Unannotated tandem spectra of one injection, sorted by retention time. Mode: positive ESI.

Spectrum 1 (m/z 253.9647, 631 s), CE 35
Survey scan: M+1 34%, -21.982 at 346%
253.9648 / 0.19, 251.0641 / 0.04, 248.9604 / 0.06, 248.9470 / 0.30
230.9489 / 1.00, 226.9800 / 0.05, 212.9385 / 0.91, 119.0165 / 0.03

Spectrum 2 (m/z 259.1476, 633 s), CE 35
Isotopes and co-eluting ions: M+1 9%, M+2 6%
235.9922 / 0.66, 230.9872 / 0.06, 217.1588 / 0.10, 214.9046 / 0.66
212.9763 / 1.00, 209.9675 / 0.06, 199.1482 / 0.06, 185.0426 / 0.06
173.0917 / 0.05, 144.9974 / 0.05, 100.8761 / 0.05, 79.0699 / 0.05
67.0879 / 0.05, 57.0706 / 0.05

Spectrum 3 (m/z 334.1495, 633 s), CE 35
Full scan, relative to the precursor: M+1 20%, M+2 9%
317.2848 / 0.13, 311.0692 / 0.31, 308.0294 / 0.18, 306.0683 / 0.94
288.0575 / 1.00, 285.0516 / 0.17, 215.9716 / 0.53, 215.9585 / 0.39
205.9402 / 0.10, 204.7645 / 0.09, 204.2610 / 0.10, 145.8629 / 0.10
136.0616 / 0.15, 128.9539 / 0.14, 90.8612 / 0.10, 82.9053 / 0.10
67.0552 / 0.11, 53.9739 / 0.10

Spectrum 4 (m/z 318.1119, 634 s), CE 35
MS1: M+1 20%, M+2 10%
318.1123 / 0.17, 313.1068 / 1.00, 313.0860 / 0.05, 295.0961 / 0.72
294.9400 / 0.05, 290.0905 / 0.73, 288.0742 / 0.17, 286.0595 / 0.05
277.0856 / 0.04, 272.0796 / 0.14, 272.0445 / 0.14, 270.0647 / 0.19
268.0485 / 0.06, 254.0332 / 0.24, 248.0437 / 0.36, 230.0332 / 0.09
219.0172 / 0.07, 201.0068 / 0.07

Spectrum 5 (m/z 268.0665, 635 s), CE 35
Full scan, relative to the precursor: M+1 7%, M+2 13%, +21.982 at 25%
268.0666 / 0.12, 263.0612 / 0.09, 245.0507 / 1.00, 227.0399 / 0.11
220.2202 / 0.03, 219.0717 / 0.03, 217.0558 / 0.07, 201.0613 / 0.06
199.0452 / 0.18, 193.0232 / 0.02, 177.0244 / 0.02, 163.0452 / 0.23
145.0345 / 0.12, 131.0191 / 0.03

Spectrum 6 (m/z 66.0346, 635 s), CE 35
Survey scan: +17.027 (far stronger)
66.0346 / 1.00, 61.9079 / 0.02, 59.7242 / 0.02

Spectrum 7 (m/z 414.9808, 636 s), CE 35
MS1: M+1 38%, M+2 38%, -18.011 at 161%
273.8564 / 0.06, 273.1858 / 0.06, 262.0768 / 0.06, 214.2458 / 1.00
187.0296 / 0.06, 179.1623 / 0.06, 159.0023 / 0.06, 129.0124 / 0.07
119.0858 / 0.24, 95.0971 / 0.06, 82.9963 / 0.05, 66.0525 / 0.06

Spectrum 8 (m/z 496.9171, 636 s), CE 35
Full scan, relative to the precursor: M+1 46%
472.5340 / 0.37, 374.3081 / 0.36, 289.2527 / 0.33, 266.9576 / 1.00
259.1143 / 0.29, 227.0126 / 0.39, 150.9065 / 0.29, 146.1389 / 0.36
59.0441 / 0.31, 58.0517 / 0.30

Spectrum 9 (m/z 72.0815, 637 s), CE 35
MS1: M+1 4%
72.0815 / 1.00, 57.0581 / 0.08, 56.0504 / 0.01, 55.0551 / 0.24

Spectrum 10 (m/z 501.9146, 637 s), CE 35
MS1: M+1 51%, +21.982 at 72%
459.9985 / 0.59, 433.8254 / 0.60, 281.0695 / 0.64, 281.0514 / 0.64
250.9803 / 1.00, 239.0056 / 0.58, 178.9718 / 0.58, 115.9994 / 0.58
101.9197 / 0.56, 80.9163 / 0.54, 74.9054 / 0.50

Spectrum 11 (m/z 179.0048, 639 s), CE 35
179.0049 / 1.00, 150.8178 / 0.05, 138.9925 / 0.07, 133.0227 / 0.07
119.9919 / 0.14, 117.0550 / 0.30, 117.0511 / 0.06, 115.0120 / 0.10
111.1133 / 0.05, 83.9391 / 0.05, 79.8710 / 0.05, 62.9826 / 0.06
60.9956 / 0.06, 57.0343 / 0.06, 55.0552 / 0.06

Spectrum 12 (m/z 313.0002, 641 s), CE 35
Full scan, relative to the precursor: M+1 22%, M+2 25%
289.9408 / 0.35, 286.9077 / 0.21, 276.0275 / 0.13, 199.0421 / 0.20
193.1343 / 0.19, 181.0304 / 0.19, 176.0260 / 0.40, 158.0152 / 0.33
153.0099 / 0.18, 149.0237 / 0.38, 134.9992 / 0.26, 123.9832 / 0.11
91.0548 / 1.00

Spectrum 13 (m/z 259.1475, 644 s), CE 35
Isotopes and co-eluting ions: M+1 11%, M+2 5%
253.9692 / 0.07, 235.9922 / 1.00, 231.1743 / 0.07, 225.2821 / 0.06
217.1585 / 0.12, 212.9761 / 0.99, 209.9676 / 0.12, 203.1801 / 0.06
202.8370 / 0.06, 193.1603 / 0.07, 110.0185 / 0.06, 105.1108 / 0.11
88.9328 / 0.06, 87.0759 / 0.06

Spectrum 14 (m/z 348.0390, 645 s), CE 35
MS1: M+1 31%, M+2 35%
348.0390 / 0.13, 326.0246 / 0.03, 325.0232 / 1.00, 307.0131 / 0.07
303.1901 / 0.02, 303.0411 / 0.07, 301.9752 / 0.02, 272.9612 / 0.04
254.9289 / 0.07, 243.0179 / 0.19, 231.9496 / 0.04, 225.0071 / 0.05
216.7861 / 0.13, 213.9389 / 0.02

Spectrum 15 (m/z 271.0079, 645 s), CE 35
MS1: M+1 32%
248.0517 / 0.87, 226.9880 / 0.35, 224.9446 / 1.00, 218.9558 / 0.70
213.0989 / 0.65, 210.1856 / 0.62, 206.9342 / 0.88, 203.8223 / 0.38
201.0392 / 0.50, 184.9805 / 0.59, 178.0235 / 0.82, 160.0128 / 0.59
155.0071 / 0.45, 106.1235 / 0.44, 67.0310 / 0.36, 59.9649 / 0.37

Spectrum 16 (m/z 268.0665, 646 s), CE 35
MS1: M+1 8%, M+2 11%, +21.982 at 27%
268.0667 / 0.14, 263.0612 / 0.11, 245.0507 / 1.00, 227.0400 / 0.13
219.0713 / 0.02, 217.0558 / 0.08, 215.9635 / 0.05, 201.0610 / 0.05
199.0452 / 0.18, 186.0612 / 0.02, 177.0245 / 0.03, 163.0452 / 0.25
145.0347 / 0.14, 131.0192 / 0.03

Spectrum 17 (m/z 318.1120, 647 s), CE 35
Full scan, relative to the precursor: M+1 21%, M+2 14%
318.1122 / 0.16, 313.1067 / 1.00, 301.9999 / 0.06, 295.0959 / 0.55
294.9392 / 0.04, 290.0905 / 0.72, 288.0748 / 0.14, 286.0590 / 0.04
277.0489 / 0.04, 272.0796 / 0.14, 272.0438 / 0.14, 270.0644 / 0.16
268.0488 / 0.09, 254.0335 / 0.15, 248.0441 / 0.37, 230.0329 / 0.09
219.0175 / 0.08, 201.0071 / 0.05

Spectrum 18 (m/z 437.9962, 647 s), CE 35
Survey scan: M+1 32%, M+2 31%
287.8089 / 0.21, 274.9599 / 1.00, 254.0265 / 0.21, 239.1498 / 0.38
227.0141 / 0.24, 54.9994 / 0.20

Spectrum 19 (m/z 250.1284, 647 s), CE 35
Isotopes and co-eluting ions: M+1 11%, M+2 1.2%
151.9849 / 0.26, 134.0272 / 1.00, 125.9984 / 0.26, 97.0288 / 0.34
88.0223 / 0.46, 50.9742 / 0.21

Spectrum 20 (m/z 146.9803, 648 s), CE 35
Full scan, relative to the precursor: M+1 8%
146.9804 / 0.17, 123.9646 / 1.00, 92.9275 / 0.02, 87.0445 / 0.02
64.9280 / 0.15

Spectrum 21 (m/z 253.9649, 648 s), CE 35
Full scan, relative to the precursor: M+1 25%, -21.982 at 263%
253.9648 / 0.24, 249.0818 / 0.09, 248.9470 / 0.35, 231.0717 / 0.10
230.9491 / 0.94, 226.9878 / 0.07, 212.9386 / 1.00

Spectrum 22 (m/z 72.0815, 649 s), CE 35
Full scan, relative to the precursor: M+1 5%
72.0815 / 1.00, 57.0581 / 0.08, 56.0503 / 0.01, 55.0551 / 0.26
53.0394 / 0.01

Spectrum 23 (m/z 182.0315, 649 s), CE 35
182.0315 / 0.04, 177.0263 / 0.56, 176.0253 / 0.05, 159.0617 / 0.02
159.0158 / 0.33, 159.0078 / 0.08, 158.0149 / 0.03, 154.0102 / 1.00
153.0095 / 0.21, 141.0510 / 0.02, 139.1232 / 0.04, 135.9998 / 0.78
135.9918 / 0.40, 134.9990 / 0.16, 117.9897 / 0.03, 117.9815 / 0.16
99.9711 / 0.13, 56.9656 / 0.05

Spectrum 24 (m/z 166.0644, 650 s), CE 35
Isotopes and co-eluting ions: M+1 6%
161.0409 / 0.30, 143.0303 / 1.00, 141.0509 / 0.04, 138.0431 / 0.03
138.0249 / 0.13, 125.0381 / 0.08, 125.0199 / 0.03, 123.0404 / 0.05
121.0651 / 0.04, 120.0328 / 0.53, 120.0145 / 0.33, 119.0359 / 0.03
118.0352 / 0.55, 102.0224 / 0.67, 100.0248 / 0.82, 84.0120 / 0.07
82.0145 / 0.14, 74.0243 / 0.03

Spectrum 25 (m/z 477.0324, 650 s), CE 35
387.0107 / 0.17, 384.0233 / 0.18, 361.0307 / 0.26, 272.9620 / 0.21
261.1387 / 0.13, 215.0201 / 0.62, 215.0069 / 1.00, 114.9390 / 0.14
50.9538 / 0.14

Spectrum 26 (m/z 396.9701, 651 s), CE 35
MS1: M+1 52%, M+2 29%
301.9763 / 0.27, 285.9821 / 0.15, 280.9022 / 0.18, 239.0211 / 0.18
234.0159 / 0.28, 215.0763 / 1.00, 215.0631 / 0.55, 211.0009 / 0.18
172.1262 / 0.12, 151.9519 / 0.13, 53.0648 / 0.14

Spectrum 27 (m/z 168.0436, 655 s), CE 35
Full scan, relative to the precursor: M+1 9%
168.0438 / 0.14, 163.0455 / 0.07, 163.0384 / 0.47, 163.0203 / 0.29
145.0279 / 1.00, 145.0096 / 0.28, 143.0485 / 0.09, 140.0343 / 0.05
140.0224 / 0.19, 140.0044 / 0.11, 127.0175 / 0.04, 125.0383 / 0.09
122.0120 / 0.35, 121.9940 / 0.13, 120.0328 / 0.73, 104.0014 / 0.05
102.0224 / 0.81, 84.0120 / 0.07

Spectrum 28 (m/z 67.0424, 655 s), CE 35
67.0424 / 1.00, 61.8731 / 0.70, 57.1134 / 0.64, 52.4207 / 0.78

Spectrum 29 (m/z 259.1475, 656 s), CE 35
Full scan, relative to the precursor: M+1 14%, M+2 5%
237.2640 / 0.04, 235.9922 / 0.85, 231.1746 / 0.06, 230.9871 / 0.09
226.9770 / 0.06, 217.1587 / 0.10, 213.1650 / 0.05, 212.9762 / 1.00
194.9501 / 0.07, 171.1162 / 0.06, 139.9660 / 0.05, 122.9740 / 0.04
105.1107 / 0.26, 104.1075 / 0.20, 52.9918 / 0.04

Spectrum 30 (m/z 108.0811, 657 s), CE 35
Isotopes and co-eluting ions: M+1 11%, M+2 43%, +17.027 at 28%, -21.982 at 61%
108.0812 / 1.00, 86.0955 / 0.01

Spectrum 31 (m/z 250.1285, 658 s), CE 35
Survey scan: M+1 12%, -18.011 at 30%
242.0376 / 0.76, 206.1328 / 0.88, 196.9372 / 0.73, 196.1792 / 0.84
169.0502 / 1.00, 134.0274 / 0.92, 109.9693 / 0.85, 52.9125 / 0.76

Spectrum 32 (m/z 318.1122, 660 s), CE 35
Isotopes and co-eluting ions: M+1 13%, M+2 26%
318.1108 / 0.14, 313.1066 / 1.00, 295.0960 / 0.68, 294.9231 / 0.05
290.0907 / 0.73, 288.0750 / 0.17, 286.0589 / 0.06, 272.0799 / 0.16
272.0439 / 0.16, 270.0643 / 0.18, 268.0483 / 0.07, 254.0332 / 0.29
248.0440 / 0.41, 230.0331 / 0.15, 219.0174 / 0.09, 215.1323 / 0.18
215.1188 / 0.13, 201.0067 / 0.07

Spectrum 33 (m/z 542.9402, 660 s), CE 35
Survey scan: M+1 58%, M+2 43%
507.2295 / 0.98, 494.0472 / 0.88, 431.4978 / 0.92, 319.2793 / 0.90
273.9951 / 0.83, 205.2025 / 0.82, 181.2139 / 0.86, 147.1770 / 0.87
80.0456 / 0.83, 72.9093 / 1.00

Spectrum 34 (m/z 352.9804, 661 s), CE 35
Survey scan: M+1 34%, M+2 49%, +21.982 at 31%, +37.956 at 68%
326.8862 / 0.44, 239.0205 / 0.39, 234.0166 / 0.58, 227.0340 / 0.23
216.0056 / 1.00, 211.0003 / 0.99, 192.9896 / 0.94, 74.0629 / 0.18
61.9809 / 0.20

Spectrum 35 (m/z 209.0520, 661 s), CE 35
205.7921 / 0.40, 163.0202 / 0.62, 162.9935 / 0.28, 145.0097 / 1.00
108.9137 / 0.37, 94.8770 / 0.29, 77.8952 / 0.30

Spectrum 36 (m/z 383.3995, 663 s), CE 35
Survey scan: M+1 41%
350.3576 / 0.22, 308.9341 / 0.29, 267.9592 / 0.29, 266.9572 / 1.00
248.9476 / 0.26, 193.1337 / 0.52, 116.0272 / 0.20, 75.9527 / 0.20

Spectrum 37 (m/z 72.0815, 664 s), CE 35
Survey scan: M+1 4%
72.0815 / 1.00, 57.0581 / 0.07, 56.0503 / 0.01, 55.0551 / 0.23

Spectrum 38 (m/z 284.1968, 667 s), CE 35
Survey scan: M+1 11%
261.0640 / 0.37, 239.1396 / 1.00, 235.9949 / 0.46, 225.7795 / 0.33
212.9985 / 0.37, 208.9677 / 0.37, 206.0986 / 0.29, 183.0059 / 0.31
128.1469 / 0.30, 123.8712 / 0.29, 79.0715 / 0.29, 79.0482 / 0.30
65.9522 / 0.30

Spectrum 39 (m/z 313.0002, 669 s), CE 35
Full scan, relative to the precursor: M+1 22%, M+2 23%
307.9382 / 0.29, 304.9172 / 0.42, 290.0551 / 0.12, 289.9417 / 0.30
289.9256 / 0.20, 286.9070 / 0.33, 271.9293 / 0.14, 263.9570 / 0.12
199.0412 / 0.26, 193.1335 / 0.16, 181.0311 / 0.24, 176.0256 / 0.41
158.0150 / 0.37, 153.0093 / 0.14, 149.0233 / 0.33, 134.9989 / 0.24
125.1026 / 0.12, 91.0549 / 1.00

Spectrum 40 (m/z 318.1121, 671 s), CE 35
318.1130 / 0.14, 313.1065 / 1.00, 295.0961 / 0.62, 294.9238 / 0.03
293.0809 / 0.04, 290.0906 / 0.75, 288.0747 / 0.12, 286.0595 / 0.07
272.0804 / 0.17, 272.0436 / 0.12, 270.0642 / 0.14, 268.0491 / 0.05
254.0332 / 0.28, 248.0437 / 0.41, 230.0335 / 0.09, 219.0175 / 0.09
201.0069 / 0.04, 146.0666 / 0.04

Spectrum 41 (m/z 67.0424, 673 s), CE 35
67.0424 / 1.00, 61.1096 / 0.58, 55.5359 / 0.65, 53.0980 / 0.66
52.0774 / 0.63

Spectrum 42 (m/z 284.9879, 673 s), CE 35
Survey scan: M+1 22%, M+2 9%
263.0022 / 0.21, 262.0594 / 0.99, 206.2250 / 0.30, 183.1714 / 0.22
175.9976 / 0.20, 162.0430 / 1.00, 128.9538 / 0.32, 108.9024 / 0.20
101.9548 / 0.23, 67.0445 / 0.23

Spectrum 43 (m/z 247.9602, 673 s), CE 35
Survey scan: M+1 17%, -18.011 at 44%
224.9441 / 1.00, 206.9343 / 0.56, 198.9712 / 0.67, 198.1105 / 0.14
189.1641 / 0.21, 180.9603 / 0.20, 178.0145 / 0.29, 177.8916 / 0.13
154.9980 / 0.28, 128.0949 / 0.12, 96.9107 / 0.12, 61.9672 / 0.12
61.9653 / 0.13

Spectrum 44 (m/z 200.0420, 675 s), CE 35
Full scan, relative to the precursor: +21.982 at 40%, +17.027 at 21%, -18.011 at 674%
194.9873 / 0.90, 183.9718 / 0.15, 179.2056 / 0.16, 177.0263 / 1.00
176.9515 / 0.42, 175.1781 / 0.14, 159.0160 / 0.41, 154.0104 / 0.44
152.9742 / 0.37, 150.9764 / 0.43, 135.9999 / 0.56, 132.9657 / 0.17
113.1077 / 0.22, 72.8812 / 0.14, 69.0706 / 0.17, 67.0021 / 0.15
60.0345 / 0.17, 54.0389 / 0.14

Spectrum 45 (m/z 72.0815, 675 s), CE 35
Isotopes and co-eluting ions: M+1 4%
72.0815 / 1.00, 57.0581 / 0.08, 56.0503 / 0.01, 55.0551 / 0.23
53.0394 / 0.01

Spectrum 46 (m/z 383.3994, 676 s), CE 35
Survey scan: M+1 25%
365.7354 / 0.31, 326.0562 / 0.28, 267.9578 / 0.38, 266.9576 / 1.00
248.9472 / 0.39, 193.1337 / 0.60, 137.8869 / 0.24, 115.1550 / 0.28
108.8806 / 0.28, 87.1150 / 0.28, 84.0542 / 0.29, 77.0586 / 0.27

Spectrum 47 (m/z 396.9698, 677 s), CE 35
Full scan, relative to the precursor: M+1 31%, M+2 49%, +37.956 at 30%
346.9952 / 0.24, 326.8855 / 0.43, 280.9032 / 0.28, 240.9442 / 0.26
234.0162 / 0.35, 220.2070 / 0.29, 219.0916 / 1.00, 216.0056 / 0.39
211.0008 / 0.31, 122.1282 / 0.26

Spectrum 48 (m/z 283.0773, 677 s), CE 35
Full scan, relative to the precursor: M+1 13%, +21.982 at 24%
283.0776 / 0.15, 278.0722 / 0.03, 274.9601 / 0.02, 260.0616 / 1.00
254.9759 / 0.06, 242.0509 / 0.26, 226.9985 / 0.02, 214.0564 / 0.08
210.9644 / 0.04, 196.0460 / 0.03, 183.0620 / 0.06, 178.0563 / 0.19
170.0664 / 0.02, 160.0456 / 0.75, 142.0352 / 0.07, 134.0664 / 0.03
130.0350 / 0.09, 74.0607 / 0.07

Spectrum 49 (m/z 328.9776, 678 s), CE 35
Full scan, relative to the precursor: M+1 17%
302.9247 / 0.28, 293.2581 / 0.20, 276.9456 / 0.41, 276.2314 / 0.27
239.2922 / 0.10, 219.1032 / 0.09, 215.0640 / 1.00, 210.1283 / 0.10
194.0113 / 0.08, 100.8590 / 0.09, 77.9091 / 0.09, 61.8895 / 0.09

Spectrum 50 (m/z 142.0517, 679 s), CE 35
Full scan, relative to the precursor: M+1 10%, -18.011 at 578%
136.9966 / 1.00, 118.9679 / 0.13, 116.1084 / 0.12, 96.0533 / 0.24
81.9694 / 0.10, 62.8899 / 0.09

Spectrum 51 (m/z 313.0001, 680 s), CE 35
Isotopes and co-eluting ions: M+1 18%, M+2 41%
308.0353 / 0.26, 304.9163 / 0.40, 289.9411 / 0.23, 287.1273 / 0.19
286.9074 / 0.23, 268.0997 / 0.15, 241.1214 / 0.19, 230.1056 / 0.60
218.9665 / 0.57, 212.0944 / 0.14, 199.0421 / 0.21, 193.1338 / 0.22
176.0257 / 0.29, 158.0153 / 0.31, 153.0097 / 0.18, 149.0236 / 0.44
91.0549 / 1.00, 58.0659 / 0.26

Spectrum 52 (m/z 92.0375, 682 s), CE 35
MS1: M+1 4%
81.9557 / 0.07, 72.8854 / 0.06, 71.0572 / 0.07, 65.0267 / 0.11
57.8939 / 0.06, 54.0011 / 0.06, 52.0191 / 1.00

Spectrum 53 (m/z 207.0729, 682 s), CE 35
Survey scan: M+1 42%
198.9713 / 0.56, 184.0448 / 0.54, 180.8767 / 0.20, 171.1533 / 0.19
161.0407 / 0.20, 161.0297 / 0.30, 146.8936 / 0.17, 143.0304 / 1.00
134.8756 / 0.17, 117.0403 / 0.19, 100.0248 / 0.30, 87.9922 / 0.16
73.0076 / 0.17, 52.9070 / 0.16

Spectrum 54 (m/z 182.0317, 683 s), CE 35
182.0318 / 0.04, 177.0264 / 0.51, 176.0257 / 0.06, 159.0158 / 0.33
159.0079 / 0.09, 158.0152 / 0.04, 154.0103 / 1.00, 153.0096 / 0.18
141.0506 / 0.02, 139.1230 / 0.06, 135.9998 / 0.82, 135.9919 / 0.47
134.9991 / 0.16, 117.9895 / 0.03, 117.9815 / 0.20, 99.9711 / 0.14
56.9657 / 0.07

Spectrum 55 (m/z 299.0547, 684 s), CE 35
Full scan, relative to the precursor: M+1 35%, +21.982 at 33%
299.0559 / 0.12, 290.9375 / 0.17, 276.0392 / 0.69, 275.9612 / 0.14
270.9666 / 0.15, 267.9578 / 0.17, 258.0284 / 0.34, 221.2508 / 0.07
208.9677 / 0.08, 194.0337 / 0.51, 193.0022 / 0.17, 176.0231 / 1.00
174.9913 / 0.09, 158.0128 / 0.36, 146.0126 / 0.15, 130.0262 / 0.08
128.0024 / 0.14, 59.9781 / 0.07

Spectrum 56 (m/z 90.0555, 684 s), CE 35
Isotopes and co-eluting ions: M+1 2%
90.0555 / 1.00, 73.0849 / 0.09, 72.0815 / 0.58, 66.9991 / 0.05
62.0133 / 0.04

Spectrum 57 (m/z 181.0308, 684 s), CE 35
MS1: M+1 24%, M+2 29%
181.0310 / 0.04, 176.0256 / 0.53, 158.0150 / 0.36, 153.0096 / 1.00
134.9990 / 0.85, 117.0549 / 0.08, 116.9887 / 0.04

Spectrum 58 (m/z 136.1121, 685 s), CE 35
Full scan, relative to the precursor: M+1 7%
136.1122 / 1.00, 121.0888 / 0.02

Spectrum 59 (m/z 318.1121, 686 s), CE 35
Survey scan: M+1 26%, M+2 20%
318.1125 / 0.16, 313.1068 / 1.00, 295.0961 / 0.78, 290.0905 / 0.83
288.0751 / 0.16, 286.0608 / 0.04, 277.0858 / 0.06, 272.0802 / 0.22
272.0436 / 0.16, 270.0647 / 0.21, 268.0495 / 0.09, 254.0333 / 0.29
248.0439 / 0.50, 244.2714 / 0.04, 230.0334 / 0.16, 219.0178 / 0.09
201.0069 / 0.07, 79.8862 / 0.04

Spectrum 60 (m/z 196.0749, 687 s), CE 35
190.9692 / 0.16, 190.9568 / 0.07, 173.0594 / 0.03, 172.9586 / 1.00
154.9480 / 0.20, 150.9767 / 0.06, 150.0435 / 0.03, 140.0820 / 0.05
132.9663 / 0.03, 132.0328 / 0.06, 72.0815 / 0.04

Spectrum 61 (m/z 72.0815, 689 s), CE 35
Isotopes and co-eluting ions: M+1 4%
72.0815 / 1.00, 57.0581 / 0.08, 56.0503 / 0.01, 55.0551 / 0.24

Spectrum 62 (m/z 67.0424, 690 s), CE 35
67.0424 / 1.00, 64.4195 / 0.52, 56.7754 / 0.39, 55.2336 / 0.41
54.1090 / 0.40

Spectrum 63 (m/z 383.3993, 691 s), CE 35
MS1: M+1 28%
358.8801 / 0.10, 308.9340 / 0.10, 290.9243 / 0.20, 289.9262 / 0.11
267.9575 / 0.20, 266.9575 / 0.30, 266.9192 / 0.12, 248.9464 / 0.16
242.0021 / 0.11, 214.7677 / 0.26, 214.7547 / 1.00, 193.1338 / 0.16
161.8143 / 0.09, 70.9036 / 0.10

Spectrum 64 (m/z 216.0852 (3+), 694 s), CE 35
218.3131 / 0.04, 216.0856 / 0.11, 211.0001 / 0.03, 210.9649 / 0.10
192.9896 / 0.04, 192.9542 / 0.06, 160.0230 / 0.80, 159.0310 / 0.05
148.9439 / 0.02, 142.9964 / 1.00, 142.0043 / 0.07, 141.0007 / 0.03
105.0452 / 0.14, 95.0497 / 0.33, 77.0393 / 0.02, 72.0816 / 0.05
57.0707 / 0.09, 53.0394 / 0.05

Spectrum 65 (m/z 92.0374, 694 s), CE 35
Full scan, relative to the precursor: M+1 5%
69.8802 / 0.07, 65.0268 / 0.12, 55.9226 / 0.08, 52.0190 / 1.00

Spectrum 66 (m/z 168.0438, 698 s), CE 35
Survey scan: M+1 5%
168.0436 / 0.13, 163.0384 / 0.38, 163.0202 / 0.22, 151.1230 / 0.05
145.0278 / 1.00, 145.0096 / 0.22, 144.0312 / 0.05, 143.0488 / 0.06
140.0709 / 0.04, 140.0223 / 0.16, 140.0042 / 0.11, 126.0775 / 0.04
125.0381 / 0.07, 122.0120 / 0.33, 121.9939 / 0.06, 120.0327 / 0.72
102.0224 / 0.85, 84.0118 / 0.05

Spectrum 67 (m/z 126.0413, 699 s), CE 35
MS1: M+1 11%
121.0360 / 0.50, 121.0153 / 0.61, 120.0329 / 0.75, 119.0359 / 0.32
108.8992 / 0.18, 103.0258 / 0.73, 102.9380 / 0.40, 102.0224 / 1.00
101.0256 / 0.55, 85.0515 / 0.27, 84.9276 / 0.25

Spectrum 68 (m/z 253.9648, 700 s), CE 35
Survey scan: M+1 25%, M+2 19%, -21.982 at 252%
253.9645 / 0.17, 248.9470 / 0.54, 244.8682 / 0.04, 230.9489 / 0.99
226.9903 / 0.04, 212.9385 / 1.00, 112.9788 / 0.03, 84.0127 / 0.03
75.9556 / 0.03, 68.9696 / 0.03, 60.0654 / 0.03

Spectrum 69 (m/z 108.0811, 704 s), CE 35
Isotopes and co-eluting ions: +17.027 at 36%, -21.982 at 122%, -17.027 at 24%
108.0812 / 1.00, 100.8898 / 0.01, 74.0403 / 0.01, 72.9281 / 0.01
54.9936 / 0.01

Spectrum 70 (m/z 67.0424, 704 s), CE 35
67.0424 / 1.00, 55.4479 / 0.52

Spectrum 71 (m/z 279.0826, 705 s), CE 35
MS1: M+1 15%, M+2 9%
274.0773 / 0.26, 273.9961 / 0.16, 273.9635 / 0.11, 268.9909 / 0.14
256.0665 / 0.41, 255.9791 / 0.14, 252.9309 / 0.31, 250.9802 / 1.00
238.0560 / 0.43, 232.9725 / 0.20, 220.0456 / 0.32, 215.0403 / 0.34
197.0297 / 0.49, 194.0667 / 0.19, 171.0503 / 0.34, 169.0349 / 0.14
153.0395 / 0.16, 149.0236 / 0.43

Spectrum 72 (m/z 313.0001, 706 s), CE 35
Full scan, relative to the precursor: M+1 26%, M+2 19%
307.9390 / 0.23, 304.9173 / 0.77, 301.9796 / 0.28, 289.9414 / 0.38
289.9250 / 0.20, 286.9064 / 0.64, 284.9312 / 0.22, 271.9305 / 0.36
217.0528 / 0.52, 217.0392 / 0.58, 176.0259 / 0.58, 158.0152 / 0.39
149.0236 / 0.56, 134.9994 / 0.27, 91.0547 / 1.00, 72.9058 / 0.19
72.8879 / 0.19, 69.9595 / 0.23

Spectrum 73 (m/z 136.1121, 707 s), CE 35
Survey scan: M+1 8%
136.1122 / 1.00, 121.0888 / 0.02

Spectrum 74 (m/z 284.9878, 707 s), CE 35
280.0370 / 0.44, 220.2317 / 1.00, 150.9767 / 0.55, 103.9779 / 0.33
78.9358 / 0.36, 78.9204 / 0.32

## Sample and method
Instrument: Q Exactive
Sample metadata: method: HILIC positive mode DDA; material: standard mix of compounds in water; run type: standard; chromatography: HILIC; SeQuant ZIC- pHILIC (150 x 2.1mm,5um); sample source: Standards
Project: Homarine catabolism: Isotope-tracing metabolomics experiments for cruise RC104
